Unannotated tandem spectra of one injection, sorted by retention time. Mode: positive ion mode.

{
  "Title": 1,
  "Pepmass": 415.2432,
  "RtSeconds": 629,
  "mz": [413.3437,407.2437,406.7408,406.6696,406.2404,353.2840,335.1868,333.1705,317.1851,304.8852,276.1221,167.1838,158.9960,151.0805,135.1203,117.0893,95.0859,81.0674],
  "intensity": [19,27,44,10,100,11,14,16,17,11,10,10,12,16,10,10,11,10]
}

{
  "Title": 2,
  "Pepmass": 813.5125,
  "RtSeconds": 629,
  "mz": [813.5150,811.5086,655.6540,613.4734,611.4694,536.2983,535.2925,519.2981,406.2696,382.3115,373.1131,333.2451,305.1736,245.1414,240.0961,171.0685,121.1027,101.0962],
  "intensity": [100,3,3,5,4,4,5,11,4,3,3,3,4,5,3,3,3,3]
}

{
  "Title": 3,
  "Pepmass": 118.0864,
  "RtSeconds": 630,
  "mz": [118.0871,106.0155],
  "intensity": [100,5]
}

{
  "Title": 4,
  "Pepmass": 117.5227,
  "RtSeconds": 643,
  "mz": [111.9585,104.9534],
  "intensity": [100,61]
}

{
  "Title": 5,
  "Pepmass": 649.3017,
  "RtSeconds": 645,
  "mz": [649.3033,622.2811,621.3051,619.2488,617.6599,575.2622,543.5842,521.4265,520.2421,519.2419,503.1991,448.2306,442.1944,367.3685,265.1949,195.0181,154.8841,109.1060],
  "intensity": [100,18,15,9,8,20,8,14,11,8,9,10,9,8,9,8,8,9]
}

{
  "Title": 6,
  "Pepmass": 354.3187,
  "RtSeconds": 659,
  "mz": [354.3197,349.8521,349.3166,336.1308,333.3785,333.3021,332.3056,331.3056,326.8739,315.7608,313.2987,273.0901,220.9134,219.9452,213.1065,190.9066,129.0688,117.0729],
  "intensity": [100,10,11,8,9,12,23,40,9,13,22,10,7,10,9,8,10,8]
}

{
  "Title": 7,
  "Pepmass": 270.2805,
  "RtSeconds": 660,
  "mz": [270.2817,242.9094,231.0978,212.9117,192.9151],
  "intensity": [100,9,11,11,15]
}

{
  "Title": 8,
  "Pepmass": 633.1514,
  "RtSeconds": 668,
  "mz": [633.1497,631.4532,613.4404,558.5927,529.6377,426.2099,388.7695,373.1060,371.0961,337.2667,299.0769,287.0133,226.0505,225.0628,213.1639,167.0470,149.0426,137.0590],
  "intensity": [100,8,3,3,4,5,4,6,10,8,5,4,4,3,3,3,5,5]
}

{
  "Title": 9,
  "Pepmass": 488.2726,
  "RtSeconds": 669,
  "mz": [488.2769,441.3685,431.0117,373.2220,337.2070,336.1918,335.2510,335.1922,319.2648,317.1767,268.1317,249.0320,243.0110,191.0415,183.1166,177.1598,173.1221,135.1177],
  "intensity": [100,9,7,5,7,12,6,27,5,33,6,5,5,7,6,5,6,7]
}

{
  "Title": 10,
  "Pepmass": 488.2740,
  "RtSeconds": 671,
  "mz": [488.2735,358.6689,349.1612,335.1921,318.1736,317.1767,298.1437,293.0534,261.2157,251.0844,245.9927,219.0551,210.0465,137.0200,115.0353,111.0470,107.0861,97.0267],
  "intensity": [100,3,7,20,3,13,3,3,4,3,3,4,3,3,4,3,3,8]
}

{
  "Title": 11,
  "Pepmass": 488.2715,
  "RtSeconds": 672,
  "mz": [488.2719,349.6589,349.1621,335.1903,317.1792,261.2224,239.1040,231.0117,229.0745,219.0308,195.0081,177.0101,173.1384,161.1228,155.0321,145.0514,131.0027,119.0203],
  "intensity": [100,7,7,46,24,5,4,4,4,6,4,4,4,4,4,4,4,4]
}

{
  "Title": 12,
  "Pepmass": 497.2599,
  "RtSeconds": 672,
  "mz": [337.1534,336.1609,335.2622,335.1525,332.1580,243.0635,242.0591,227.0483,225.0455,191.0042,189.0122,184.9893,174.9897,157.0188,145.0515,127.0413,95.0893,91.0400],
  "intensity": [24,12,19,100,35,14,20,12,30,16,14,15,17,13,18,23,23,23]
}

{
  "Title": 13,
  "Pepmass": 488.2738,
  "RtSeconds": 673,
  "mz": [488.2737,420.7552,418.3669,405.9661,349.1530,345.9172,336.2018,335.1920,317.1810,315.3646,275.0513,273.1082,261.1325,228.0550,178.0397,147.1176,145.0514,125.1297],
  "intensity": [100,9,8,7,11,10,17,17,24,8,7,7,10,12,9,8,7,8]
}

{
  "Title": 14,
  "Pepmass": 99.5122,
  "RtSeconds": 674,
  "mz": [99.5133,97.0098,86.5055,82.0651],
  "intensity": [100,43,19,27]
}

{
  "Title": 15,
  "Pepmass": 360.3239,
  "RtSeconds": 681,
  "mz": [358.3230,357.7606,326.1383,322.0425,321.1573,319.1059,314.8425,270.8708,247.0648,145.0708,131.0488,115.9646,97.9134,90.9700,80.9483],
  "intensity": [37,51,33,27,47,43,35,29,41,61,33,53,55,37,100]
}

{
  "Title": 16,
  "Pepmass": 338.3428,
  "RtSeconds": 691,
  "mz": [338.3460,314.7985,310.8428,310.0674,297.9030,250.8638,240.2400,222.9134,193.1932,157.0156,135.1154,125.1290,121.0995,114.0912,111.1143,100.0758,95.0698,83.0834],
  "intensity": [100,13,25,14,24,13,16,15,12,20,15,25,18,17,14,15,24,31]
}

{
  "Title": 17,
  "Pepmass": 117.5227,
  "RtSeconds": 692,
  "mz": [109.0584,94.9431,76.9337,75.0542],
  "intensity": [39,100,56,33]
}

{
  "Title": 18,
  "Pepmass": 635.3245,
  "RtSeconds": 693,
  "mz": [635.3231,564.3011,563.2977,562.2859,561.2873,535.2739,534.2601,533.2613,473.2345,462.2306,461.2359,460.2281,447.2174,446.2101,445.2040,434.2405,433.2338,431.1888],
  "intensity": [100,4,7,7,16,3,2,4,2,3,5,5,2,2,3,2,2,1]
}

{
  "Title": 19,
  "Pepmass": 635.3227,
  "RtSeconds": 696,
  "mz": [635.3223,607.2927,589.2753,564.3057,563.3017,562.2872,561.2893,533.2548,462.2337,461.2339,460.2227,459.2203,448.2256,447.2209,446.2133,434.2479,433.2382,432.1909],
  "intensity": [100,3,2,2,4,4,13,3,2,6,3,2,2,2,3,1,2,1]
}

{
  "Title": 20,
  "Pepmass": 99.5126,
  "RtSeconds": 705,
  "mz": [99.5131,97.5118,97.0100,92.9476,90.5210],
  "intensity": [72,18,100,20,20]
}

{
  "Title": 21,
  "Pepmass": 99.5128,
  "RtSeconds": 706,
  "mz": [98.0083,97.0101,92.9994,88.0054,78.9984],
  "intensity": [27,100,18,29,14]
}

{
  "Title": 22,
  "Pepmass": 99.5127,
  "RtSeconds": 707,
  "mz": [99.5113,97.2789,97.2364,97.0114,89.0009],
  "intensity": [88,8,9,100,22]
}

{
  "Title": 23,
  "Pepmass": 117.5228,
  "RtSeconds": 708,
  "mz": [98.9606,76.9322],
  "intensity": [100,68]
}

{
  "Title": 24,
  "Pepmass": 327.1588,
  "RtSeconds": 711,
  "mz": [327.1623,297.1143,284.9127,284.3009,279.9042,271.1013,263.8971,261.8947,259.0982,253.0993,245.8853,243.8848,239.0700,233.8983,228.8924,202.8710,192.8738,169.1028],
  "intensity": [100,32,35,17,38,30,23,59,17,18,16,20,28,19,15,12,14,14]
}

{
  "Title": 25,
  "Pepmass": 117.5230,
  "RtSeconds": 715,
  "mz": [115.9646],
  "intensity": [100]
}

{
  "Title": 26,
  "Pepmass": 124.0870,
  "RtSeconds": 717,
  "mz": [124.0873,116.9754],
  "intensity": [100,1]
}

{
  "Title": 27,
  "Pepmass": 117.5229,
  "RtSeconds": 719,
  "mz": [117.9827,117.9574,116.9711],
  "intensity": [10,31,100]
}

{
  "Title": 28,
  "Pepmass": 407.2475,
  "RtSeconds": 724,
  "mz": [407.2487,405.1666,393.3460,389.2320,336.1991,335.1970,335.1610,318.1924,317.1809,249.1163,208.0662,178.0548,142.0590,141.0849,141.0676,137.1320,125.0159,86.0319],
  "intensity": [100,11,10,9,8,16,8,10,49,7,12,11,7,11,11,9,10,9]
}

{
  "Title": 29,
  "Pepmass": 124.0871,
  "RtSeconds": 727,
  "mz": [124.0872,83.0604],
  "intensity": [100,1]
}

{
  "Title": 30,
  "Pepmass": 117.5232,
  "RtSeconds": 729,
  "mz": [94.9421,76.9349],
  "intensity": [82,100]
}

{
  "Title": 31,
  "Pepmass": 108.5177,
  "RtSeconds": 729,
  "mz": [108.5183,99.5088,98.0143],
  "intensity": [58,38,100]
}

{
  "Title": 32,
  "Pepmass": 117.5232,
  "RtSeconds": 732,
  "mz": [94.9428,76.9298],
  "intensity": [100,91]
}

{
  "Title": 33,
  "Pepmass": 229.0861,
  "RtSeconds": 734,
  "mz": [229.0883,213.0544,202.0591,199.0720,197.0601,189.1140,186.0583,185.0599,184.8910,181.9865,180.9928,175.0390,163.9462,162.9055,155.0825,141.9864,105.0695,99.0444],
  "intensity": [100,21,5,5,5,5,4,9,11,7,5,13,7,6,7,4,6,7]
}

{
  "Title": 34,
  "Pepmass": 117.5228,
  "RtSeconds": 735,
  "mz": [114.8467,94.9365],
  "intensity": [88,100]
}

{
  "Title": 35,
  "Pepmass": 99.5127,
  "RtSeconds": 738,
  "mz": [98.0094,97.0082,88.0056],
  "intensity": [15,100,13]
}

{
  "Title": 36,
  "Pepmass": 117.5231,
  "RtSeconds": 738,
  "mz": [94.9415,92.0470,76.9327],
  "intensity": [70,87,100]
}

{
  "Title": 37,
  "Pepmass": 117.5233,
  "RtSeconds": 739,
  "mz": [115.9677,94.9458],
  "intensity": [100,96]
}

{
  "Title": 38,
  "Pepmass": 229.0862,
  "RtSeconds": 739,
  "mz": [229.0892,214.0660,213.0577,211.1071,211.0752,198.1058,185.0580,184.8855,183.0690,175.0889,175.0321,164.9618,163.9602,159.0692,155.0552,142.9844,117.9785],
  "intensity": [100,10,7,4,9,5,4,3,4,6,10,4,9,6,6,4,3]
}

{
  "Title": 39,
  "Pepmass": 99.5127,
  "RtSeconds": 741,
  "mz": [97.0096,88.0071],
  "intensity": [100,27]
}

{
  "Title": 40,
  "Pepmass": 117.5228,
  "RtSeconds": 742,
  "mz": [85.0396,76.9323],
  "intensity": [100,91]
}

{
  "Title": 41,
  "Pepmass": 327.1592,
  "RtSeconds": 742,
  "mz": [327.1630,308.2044,297.1180,285.1268,284.9124,283.9040,281.9001,279.9070,271.1010,261.8947,259.0995,256.9021,251.9084,243.8787,233.8953,228.8923,203.0336,115.9626],
  "intensity": [100,7,7,9,16,8,12,38,14,47,7,8,21,8,15,9,7,8]
}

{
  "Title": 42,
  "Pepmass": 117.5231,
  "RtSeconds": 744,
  "mz": [104.9439,94.9356,76.9326],
  "intensity": [97,100,71]
}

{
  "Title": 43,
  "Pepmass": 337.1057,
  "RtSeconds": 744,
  "mz": [337.1018,307.8711,304.7359,291.8714,289.8469,280.1488,270.8284,254.1414,236.9546,212.8681,209.8962,208.9177,190.9003,186.8819,184.8612,175.0703,140.9727,137.9673],
  "intensity": [100,10,5,13,13,12,5,13,12,7,19,10,9,6,6,11,10,10]
}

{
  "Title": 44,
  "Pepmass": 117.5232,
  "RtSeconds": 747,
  "mz": [104.9385,93.9555,76.9308,76.0400],
  "intensity": [77,81,96,100]
}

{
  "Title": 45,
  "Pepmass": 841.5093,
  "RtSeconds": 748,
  "mz": [841.5144,838.5775,825.3835,803.5165,731.5999,730.7150,638.6796,616.4968,615.4974,613.4854,585.2762,579.2681,577.4711,367.1435,353.2657,262.8706,138.0505,130.9902],
  "intensity": [100,8,9,9,9,9,9,62,72,10,9,8,9,8,24,8,10,9]
}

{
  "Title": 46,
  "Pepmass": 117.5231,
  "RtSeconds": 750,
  "mz": [76.9321,75.0530],
  "intensity": [100,57]
}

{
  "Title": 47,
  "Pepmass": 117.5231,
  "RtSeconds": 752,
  "mz": [115.9533,109.0197,104.9402,74.9390],
  "intensity": [53,93,90,100]
}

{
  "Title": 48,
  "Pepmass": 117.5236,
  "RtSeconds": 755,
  "mz": [112.9567,97.9498,76.9358,74.9361],
  "intensity": [63,67,57,100]
}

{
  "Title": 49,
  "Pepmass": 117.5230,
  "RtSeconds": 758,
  "mz": [115.9642,94.9477,94.9342],
  "intensity": [100,61,91]
}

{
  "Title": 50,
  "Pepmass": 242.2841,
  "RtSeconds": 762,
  "mz": [242.2871,229.0401,221.8876,211.0804,202.8882,200.0910,200.0464,199.2251,184.8859,181.0578,178.9651,174.0964,172.0797,161.9700,160.1102,154.0039,141.9849,84.0435],
  "intensity": [100,9,9,10,9,9,8,12,14,9,9,12,13,13,9,14,13,18]
}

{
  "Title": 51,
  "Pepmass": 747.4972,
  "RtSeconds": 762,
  "mz": [747.4966,745.4774,744.4745,635.2542,622.4984,621.4872,603.5641,601.5065,600.5107,599.5079,576.5033,575.4996,437.2191,308.2746,304.8267,285.8092,148.9981,83.0843],
  "intensity": [100,40,22,11,15,25,11,9,12,25,21,25,10,10,13,8,25,8]
}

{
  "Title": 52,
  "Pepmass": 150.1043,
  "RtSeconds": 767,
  "mz": [150.1019,148.0877,148.0315,133.9253,132.1015,128.0228,123.0603,118.9707,114.0549,111.0640,110.0664,95.0600,80.9467],
  "intensity": [100,8,14,12,17,10,12,15,19,12,14,13,13]
}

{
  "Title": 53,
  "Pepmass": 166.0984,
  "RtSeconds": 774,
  "mz": [166.0994,142.0909,139.9673,132.0800,125.1083,124.0890,124.0757,123.0909],
  "intensity": [100,5,10,8,10,7,9,10]
}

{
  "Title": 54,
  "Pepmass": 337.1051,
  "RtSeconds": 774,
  "mz": [337.1078,335.2226,311.8870,300.8797,292.9525,288.9945,279.1633,272.0292,249.9199,190.8995,187.0844,170.1012,113.1343],
  "intensity": [100,8,8,6,7,7,13,13,9,8,7,7,9]
}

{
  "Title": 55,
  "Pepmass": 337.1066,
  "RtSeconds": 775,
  "mz": [337.1072,335.2854,335.2360,313.8785,305.1162,293.3111,216.0161,214.8499,212.8677,212.0189,167.0428,141.0909,119.9316,101.0562,97.1005,86.0973,81.0714],
  "intensity": [100,5,11,5,7,10,7,9,5,7,5,6,9,7,9,7,8]
}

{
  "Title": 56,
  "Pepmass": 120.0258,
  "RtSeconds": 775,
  "mz": [120.0222,116.9732,114.9829,114.9270,98.0062],
  "intensity": [25,70,48,55,100]
}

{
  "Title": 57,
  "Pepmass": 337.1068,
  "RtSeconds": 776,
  "mz": [337.1052,335.2183,335.1207,311.8718,300.8051,289.0406,284.0651,272.8422,255.1842,251.9992,228.0312,218.9256,197.0445,184.1126,167.9228,164.1077,141.0688,133.9820],
  "intensity": [100,7,9,6,12,5,10,11,7,9,7,9,12,11,8,9,7,7]
}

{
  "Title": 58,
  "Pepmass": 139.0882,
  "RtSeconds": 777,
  "mz": [126.9698,123.0776,117.8583,116.9729,115.9603,110.0728,97.0788],
  "intensity": [55,49,100,100,23,72,68]
}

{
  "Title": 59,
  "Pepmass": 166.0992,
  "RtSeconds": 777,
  "mz": [166.0997,150.0704,149.0670,137.0825,126.0713,125.0846,124.0873,121.1095,109.0742,108.0510,83.0605],
  "intensity": [100,6,9,11,8,38,63,9,5,16,19]
}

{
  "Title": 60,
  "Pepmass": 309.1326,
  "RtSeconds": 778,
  "mz": [309.1335,307.1812,268.3049,260.8612,255.0671,228.2200,225.0753,212.1529,197.0624,143.9788,138.9066,109.0762],
  "intensity": [100,9,5,6,10,5,7,6,5,6,6,6]
}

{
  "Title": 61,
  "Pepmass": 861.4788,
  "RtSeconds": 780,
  "mz": [861.4766,858.5253,810.7961,780.7591,637.4629,636.4690,635.4645,601.2714,591.7506,587.6366,375.2441,350.9209,248.8652,214.1677,190.9027,175.1388,118.0913,87.0436],
  "intensity": [100,15,6,7,8,33,80,12,6,6,12,8,6,6,7,6,6,8]
}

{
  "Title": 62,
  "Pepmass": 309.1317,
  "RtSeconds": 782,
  "mz": [309.1302,307.1884,268.9569,268.9271,249.2601,225.1324,220.9009,90.9753,82.9451],
  "intensity": [100,13,7,7,6,11,5,7,14]
}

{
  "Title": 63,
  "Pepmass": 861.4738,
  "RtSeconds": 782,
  "mz": [861.4816,678.4843,637.4763,636.4683,635.4701,634.3117,602.2778,601.2706,587.5579,377.2596,376.2493,375.2518,335.2659,301.2099,273.1437,261.2260,230.9962,190.8991],
  "intensity": [100,7,15,43,69,8,11,17,7,14,19,33,8,8,8,12,10,11]
}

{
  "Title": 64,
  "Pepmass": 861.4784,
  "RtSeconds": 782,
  "mz": [861.4772,859.5338,858.9323,858.8325,857.5153,853.5056,849.5333,636.4653,635.4653,601.5068,601.2678,601.2319,587.5344,567.8192,375.2526,284.8159,257.1081,190.9039],
  "intensity": [100,7,6,7,8,6,8,49,87,7,8,8,6,6,10,9,6,16]
}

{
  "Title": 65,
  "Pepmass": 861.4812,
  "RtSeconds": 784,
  "mz": [861.4755,857.5139,641.5132,636.4650,636.4207,635.4627,602.3024,601.2675,588.5929,376.2580,375.2547,375.2287,357.2458,335.2590,298.7003,227.1305,190.9011,117.9611],
  "intensity": [100,10,8,24,9,97,9,11,8,8,19,11,14,16,9,10,11,13]
}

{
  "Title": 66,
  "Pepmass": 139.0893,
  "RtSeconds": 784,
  "mz": [139.0887,123.0904,123.0552,121.0407,120.0456,119.9586,118.9432,117.9689,116.9737,97.0741,96.0528,80.0486,79.0535],
  "intensity": [100,20,22,12,21,26,23,14,45,16,18,19,18]
}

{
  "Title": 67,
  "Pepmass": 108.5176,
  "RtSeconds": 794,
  "mz": [108.5208,92.0091],
  "intensity": [100,56]
}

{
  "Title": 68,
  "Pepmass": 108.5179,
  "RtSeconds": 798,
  "mz": [106.0141,88.0055],
  "intensity": [84,100]
}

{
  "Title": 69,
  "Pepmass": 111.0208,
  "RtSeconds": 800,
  "mz": [111.0206,108.9949,107.1007,107.0136,106.0153,100.9752,100.0132,99.8797,98.0092,97.0098,89.0024,88.0047],
  "intensity": [26,8,8,15,76,10,33,4,20,100,17,79]
}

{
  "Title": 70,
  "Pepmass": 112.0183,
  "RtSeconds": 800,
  "mz": [112.0201,110.0192,109.0206,107.0126,106.0162,104.0419,98.0077,97.0096,89.0035,88.0026,80.0009,79.0004],
  "intensity": [5,4,13,8,75,4,41,100,17,26,3,4]
}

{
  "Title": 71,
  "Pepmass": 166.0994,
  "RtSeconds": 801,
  "mz": [166.0995,150.1210,150.0695,149.0718,148.0835,147.0951,140.1233,125.0807,124.0869,112.0758,108.0909],
  "intensity": [100,6,9,10,9,4,10,15,55,6,10]
}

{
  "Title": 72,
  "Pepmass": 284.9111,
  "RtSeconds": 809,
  "mz": [282.8952,281.9092,279.9118,263.8896,261.8926,258.7340,256.8932,253.9066,251.9137,243.8846,236.8862,228.8967,211.8848,210.8935,203.9515,118.9704,116.9743,90.9756],
  "intensity": [12,26,50,12,100,12,22,18,14,26,16,27,17,17,13,13,20,14]
}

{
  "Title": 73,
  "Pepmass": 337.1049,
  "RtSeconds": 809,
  "mz": [337.1039,335.2236,335.1830,322.0048,316.8928,306.1573,278.2885,253.0700,239.9999,234.8307,228.1522,226.1031,224.0605,213.1321,190.9036,175.0014,135.0066,80.9461],
  "intensity": [100,8,4,5,6,4,4,5,5,4,4,6,6,4,5,5,7,5]
}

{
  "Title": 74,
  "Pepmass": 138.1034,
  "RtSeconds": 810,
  "mz": [138.1043,134.9714,121.0788,80.9461],
  "intensity": [100,3,5,9]
}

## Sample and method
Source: Citrus sinensis
MS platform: maXis 4G
Preparation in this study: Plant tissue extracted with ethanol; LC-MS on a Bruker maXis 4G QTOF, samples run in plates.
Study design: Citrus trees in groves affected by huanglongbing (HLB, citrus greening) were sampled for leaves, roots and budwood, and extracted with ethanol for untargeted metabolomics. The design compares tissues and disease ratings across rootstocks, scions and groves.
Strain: Hamlin
Material: Leaf
Hlb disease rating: 1
Genotype: rootstock: Swingle
Project: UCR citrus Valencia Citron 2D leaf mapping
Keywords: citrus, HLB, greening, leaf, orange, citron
